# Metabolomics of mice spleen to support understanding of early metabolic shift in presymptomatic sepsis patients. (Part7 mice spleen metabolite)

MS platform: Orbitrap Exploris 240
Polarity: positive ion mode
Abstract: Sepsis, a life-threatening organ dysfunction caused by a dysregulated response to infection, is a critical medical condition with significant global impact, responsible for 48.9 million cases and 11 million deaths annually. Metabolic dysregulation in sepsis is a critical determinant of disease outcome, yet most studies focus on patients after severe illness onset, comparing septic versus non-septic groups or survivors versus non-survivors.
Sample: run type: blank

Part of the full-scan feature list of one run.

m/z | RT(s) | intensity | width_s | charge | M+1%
255.098 | 264 | 2.9e4 | 5 | - | -
77.965 | 264 | 2.7e4 | 38 | - | -
166.988 | 264 | 2.6e4 | 34 | - | -
115.087 | 264 | 2.3e4 | 25 | - | -
76.039 | 264 | 2.2e4 | 26 | - | -
93.055 | 265 | 7.7e4 | 9 | - | -
101.107 | 265 | 4.8e4 | 8 | - | -
75.044 | 265 | 1.3e5 | 9 | - | -
149.081 | 265 | 1.1e5 | 9 | - | -
124.039 | 265 | 4.1e4 | 45 | - | -
142.098 | 265 | 3.8e4 | 6 | - | -
120.081 | 265 | 2.3e4 | 41 | - | -
119.070 | 266 | 1.0e5 | 8 | - | -
184.118 | 266 | 6.7e4 | 9 | - | -
192.972 | 266 | 4.1e4 | 152 | - | -
83.060 | 267 | 1.2e5 | 15 | - | -
205.047 | 267 | 3.9e4 | 8 | - | -
175.077 | 267 | 2.4e4 | 5 | - | -
150.091 | 268 | 5.5e4 | 6 | - | -
260.878 | 269 | 3.2e4 | 46 | - | -
292.651 | 271 | 3.1e4 | 5 | - | -
677.335 | 272 | 3.1e4 | 245 | - | -
511.200 | 273 | 6.7e4 | 4 | - | -
513.678 | 273 | 3.4e4 | 4 | - | -
192.159 | 274 | 3.6e4 | 11 | - | -
206.121 | 274 | 2.9e4 | 9 | - | -
143.082 | 274 | 2.6e4 | 78 | - | -
269.211 | 274 | 2.2e4 | 244 | - | -
381.230 | 277 | 1.7e5 | 4 | 2 | 45
254.489 | 277 | 9.7e4 | 4 | 3 | 46
130.050 | 277 | 4.6e4 | 48 | - | -
268.154 | 278 | 4.7e4 | 11 | - | -
241.128 | 279 | 4.1e4 | 13 | - | -
155.107 | 279 | 2.4e4 | 42 | - | -
221.648 | 279 | 8.4e4 | 3 | - | -
277.881 | 279 | 3.4e4 | 41 | - | -
112.051 | 280 | 1.5e5 | 20 | - | -
150.055 | 280 | 2.8e4 | 19 | - | -
266.139 | 281 | 5.4e4 | 8 | - | -
267.896 | 281 | 2.6e4 | 70 | - | -
210.112 | 282 | 2.1e5 | 8 | 1 | 17
109.076 | 282 | 3.5e4 | 23 | - | -
312.701 | 282 | 7.8e4 | 4 | - | -
171.063 | 282 | 3.6e4 | 4 | - | -
202.180 | 283 | 3.0e5 | 8 | 1 | 13
96.044 | 283 | 1.8e5 | 36 | - | -
136.062 | 283 | 1.5e5 | 28 | - | -
166.086 | 283 | 4.5e4 | 32 | - | -
166.107 | 283 | 4.4e4 | 4 | - | -
152.057 | 283 | 3.9e4 | 14 | - | -
299.658 | 284 | 4.8e4 | 3 | - | -
706.265 | 284 | 3.3e4 | 4 | - | -
129.052 | 284 | 3.1e4 | 18 | - | -
110.096 | 284 | 2.4e4 | 25 | - | -
74.096 | 284 | 3.3e5 | 19 | - | -
282.170 | 284 | 3.5e4 | 12 | - | -
277.201 | 284 | 3.2e4 | 245 | - | -
250.144 | 285 | 1.9e5 | 8 | 1 | 15
252.123 | 285 | 1.9e5 | 8 | 1 | 14
124.097 | 285 | 3.8e4 | 18 | - | -
263.110 | 285 | 3.1e4 | 11 | - | -
163.061 | 286 | 3.7e4 | 10 | - | -
495.741 | 287 | 2.5e4 | 65 | - | -
123.092 | 287 | 1.1e5 | 23 | - | -
172.170 | 287 | 9.9e4 | 6 | - | -
135.044 | 287 | 7.2e4 | 6 | - | -
216.085 | 287 | 4.3e4 | 245 | - | -
284.664 | 287 | 2.8e4 | 4 | - | -
158.154 | 288 | 1.8e5 | 13 | - | -
264.123 | 288 | 4.0e4 | 11 | - | -
129.102 | 288 | 3.0e4 | 43 | - | -
178.107 | 288 | 2.3e4 | 16 | - | -
192.087 | 289 | 4.7e4 | 13 | - | -
166.123 | 289 | 2.5e4 | 17 | - | -
217.068 | 290 | 9.6e4 | 19 | - | -
139.050 | 290 | 9.5e4 | 19 | - | -
121.040 | 290 | 5.9e4 | 16 | - | -
110.060 | 290 | 2.3e4 | 80 | - | -
236.128 | 291 | 3.9e5 | 11 | 1 | 12
89.071 | 291 | 8.2e4 | 167 | - | -
170.081 | 291 | 4.7e4 | 18 | - | -
159.013 | 292 | 1.1e5 | 105 | - | -
163.123 | 293 | 3.1e4 | 11 | - | -
212.113 | 293 | 2.3e4 | 16 | - | -
232.124 | 294 | 4.7e4 | 5 | - | -
177.076 | 295 | 9.5e4 | 17 | - | -
160.108 | 295 | 4.1e4 | 9 | - | -
218.139 | 295 | 2.5e4 | 9 | - | -
238.144 | 297 | 3.3e5 | 14 | - | -
135.102 | 298 | 4.1e4 | 4 | - | -
135.065 | 298 | 2.5e4 | 18 | - | -
172.141 | 298 | 2.2e4 | 79 | - | -
178.123 | 299 | 1.3e5 | 11 | 1 | 14
156.138 | 299 | 3.0e4 | 19 | - | -
157.047 | 299 | 2.9e4 | 16 | - | -
117.091 | 299 | 2.7e4 | 4 | - | -
280.154 | 299 | 2.2e4 | 9 | - | -
240.650 | 299 | 9.7e4 | 3 | - | -
168.102 | 299 | 4.1e4 | 12 | - | -
166.072 | 299 | 2.4e4 | 19 | - | -
